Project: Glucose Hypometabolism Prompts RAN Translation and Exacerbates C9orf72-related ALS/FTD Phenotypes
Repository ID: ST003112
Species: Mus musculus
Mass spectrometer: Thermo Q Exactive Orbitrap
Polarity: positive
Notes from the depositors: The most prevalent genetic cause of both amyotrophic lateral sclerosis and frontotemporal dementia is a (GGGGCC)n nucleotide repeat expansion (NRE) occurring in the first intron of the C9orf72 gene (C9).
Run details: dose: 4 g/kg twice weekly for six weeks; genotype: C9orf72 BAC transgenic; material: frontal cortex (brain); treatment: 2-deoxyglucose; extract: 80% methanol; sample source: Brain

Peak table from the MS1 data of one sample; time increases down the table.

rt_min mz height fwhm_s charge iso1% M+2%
2.55 242.174 6.2e4 18 - - -
2.57 261.130 2.6e5 9 - - -
2.57 186.112 2.0e5 11 - - -
2.57 198.148 1.7e5 25 - - -
2.57 608.045 1.4e5 30 - - -
2.57 167.106 8.6e4 13 - - -
2.57 339.255 8.3e4 15 - - -
2.57 377.764 7.4e4 15 - - -
2.57 612.883 7.4e4 11 - - -
2.57 210.185 7.4e4 33 - - -
2.57 285.075 7.3e4 10 - - -
2.57 550.850 6.0e4 6 - - -
2.57 235.136 5.6e4 6 - - -
2.59 411.603 3.9e5 29 3 77 -
2.59 682.404 3.8e5 32 - - -
2.59 153.138 2.5e5 24 - - -
2.59 172.133 1.7e5 37 - - -
2.59 164.107 1.3e5 16 - - -
2.59 272.131 1.2e5 9 - - -
2.59 413.785 1.1e5 24 - - -
2.59 185.117 8.9e4 9 - - -
2.59 491.830 7.5e4 22 - - -
2.59 334.203 7.5e4 10 - - -
2.59 374.237 6.9e4 5 - - -
2.59 598.896 5.8e4 16 - - -
2.59 129.102 5.1e4 11 - - -
2.61 725.264 4.5e5 20 1 27 19
2.61 247.196 1.9e5 11 - - -
2.61 248.236 9.2e4 28 - - -
2.61 337.251 7.6e4 14 - - -
2.61 344.253 7.0e4 13 - - -
2.61 230.174 6.1e4 9 - - -
2.61 174.148 5.9e4 23 - - -
2.63 331.204 2.1e5 13 - - -
2.63 378.768 1.6e5 19 - - -
2.63 610.031 1.0e5 20 - - -
2.63 379.286 8.8e4 14 - - -
2.63 238.164 8.5e4 9 - - -
2.63 391.283 7.0e4 25 - - -
2.63 389.344 5.8e4 20 - - -
